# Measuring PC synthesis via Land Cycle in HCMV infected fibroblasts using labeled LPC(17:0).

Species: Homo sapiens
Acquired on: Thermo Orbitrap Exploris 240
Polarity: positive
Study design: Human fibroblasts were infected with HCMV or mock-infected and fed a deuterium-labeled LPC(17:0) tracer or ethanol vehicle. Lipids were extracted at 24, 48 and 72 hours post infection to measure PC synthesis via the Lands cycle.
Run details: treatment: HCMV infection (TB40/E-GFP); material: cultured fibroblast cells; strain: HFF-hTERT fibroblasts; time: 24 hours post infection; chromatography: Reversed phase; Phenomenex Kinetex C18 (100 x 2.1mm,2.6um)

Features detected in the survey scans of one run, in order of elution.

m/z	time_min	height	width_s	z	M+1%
223.0637	26.60	7.2e4	30	-	-
725.3659	26.61	5.9e4	8	-	-
418.2589	26.62	3.6e5	25	1	23
423.2139	26.62	2.2e5	62	1	34
616.4630	26.62	1.5e5	16	1	33
660.4893	26.62	9.7e4	12	-	-
363.1567	26.62	7.7e4	15	-	-
558.4209	26.62	6.5e4	13	1	31
251.1642	26.62	6.2e4	20	-	-
483.2717	26.63	1.7e5	18	-	-
704.5157	26.63	8.8e4	9	-	-
453.2247	26.63	7.9e4	19	-	-
936.5675	26.63	6.1e4	9	1	52
528.4106	26.64	1.6e5	14	1	30
471.2141	26.64	1.1e5	20	-	-
562.4102	26.64	1.1e5	5	-	-
550.3526	26.64	9.1e4	10	-	-
309.2060	26.64	7.9e4	13	1	29
610.4102	26.64	6.5e4	9	1	38
892.5418	26.64	6.2e4	13	1	73
478.3163	26.65	3.1e5	21	1	29
466.2587	26.65	2.2e5	15	1	26
572.4367	26.65	1.7e5	13	1	30
526.3162	26.65	1.4e5	16	1	41
484.3844	26.65	1.4e5	16	1	42
502.3527	26.65	1.1e5	72	-	-
440.3583	26.65	1.0e5	13	1	26
760.4634	26.65	1.0e5	8	-	-
804.4887	26.65	9.6e4	8	-	-
299.0617	26.65	8.2e4	33	-	-
848.5159	26.65	7.6e4	6	1	54
718.5313	26.65	7.4e4	9	-	-
399.2507	26.65	6.9e4	11	-	-
716.4370	26.65	5.8e4	10	-	-
470.3686	26.65	5.7e4	5	-	-
617.3848	26.66	6.5e4	8	2	76
702.4001	26.67	8.6e4	11	-	-
371.1627	26.67	7.8e4	13	-	-
531.2716	26.68	9.8e4	15	-	-
630.4786	26.69	1.2e5	13	1	31
674.5049	26.69	9.2e4	12	-	-
906.2596	26.70	5.8e4	13	-	-
573.3583	26.72	7.2e4	7	2	66
574.3163	26.72	7.1e4	16	1	47
595.3711	26.72	6.3e4	9	-	-
414.2633	26.73	1.0e5	16	1	27
504.3529	26.73	1.0e5	9	-	-
642.3425	26.73	7.7e4	13	1	46
396.3320	26.73	7.5e4	17	-	-
529.3318	26.73	6.7e4	8	-	-
349.2948	26.73	6.1e4	12	-	-
498.3999	26.74	1.7e5	13	1	22
586.4524	26.74	1.7e5	13	1	31
952.5779	26.74	8.9e4	4	-	-
634.4521	26.74	7.2e4	9	-	-
996.6039	26.74	6.5e4	6	1	60
1040.6311	26.74	5.8e4	3	-	-
542.4261	26.75	1.5e5	14	-	-
527.4346	26.75	6.6e4	13	-	-
762.4577	26.75	6.3e4	11	1	52
424.3631	26.76	6.3e4	11	-	-
482.4051	26.78	1.6e5	14	-	-
403.2327	26.78	1.5e5	15	-	-
600.4678	26.78	8.7e4	13	-	-
864.5257	26.78	8.6e4	8	1	52
335.2792	26.78	5.9e4	12	-	-
358.3680	26.79	1.9e5	16	1	27
475.2972	26.79	1.7e5	11	-	-
425.2143	26.79	1.3e5	9	1	29
454.3737	26.79	1.1e5	16	-	-
908.5517	26.79	9.4e4	8	1	68
576.4174	26.79	8.0e4	8	1	37
702.5362	26.79	7.6e4	11	1	41
571.4608	26.79	6.3e4	11	-	-
776.4734	26.79	5.7e4	16	1	70
512.4154	26.80	1.2e5	11	-	-
556.4418	26.80	1.2e5	14	-	-
658.5099	26.80	1.1e5	14	1	38
501.3979	26.80	1.1e5	13	-	-
497.2790	26.80	1.0e5	9	1	49
492.3234	26.80	8.3e4	9	1	31
371.1013	26.80	7.9e4	30	-	-
410.3476	26.80	7.3e4	16	-	-
430.3891	26.80	6.4e4	8	-	-
519.2608	26.80	6.2e4	9	-	-
468.3894	26.81	6.9e4	18	1	41
476.3004	26.82	7.2e4	6	-	-
538.1623	26.82	5.6e4	4	-	-
570.4575	26.83	1.7e5	14	-	-
614.4836	26.84	1.5e5	11	-	-
500.3945	26.85	2.9e5	13	-	-
526.4312	26.85	2.0e5	16	-	-
251.0468	26.85	9.5e4	17	-	-
438.3789	26.86	1.2e5	16	-	-
628.4994	26.86	8.5e4	14	1	38
672.5260	26.87	6.4e4	14	1	40
584.4729	26.93	1.1e5	13	1	42
540.4468	26.94	1.5e5	14	1	38
622.5151	26.95	1.0e5	7	1	43
394.3529	26.96	6.6e4	16	-	-
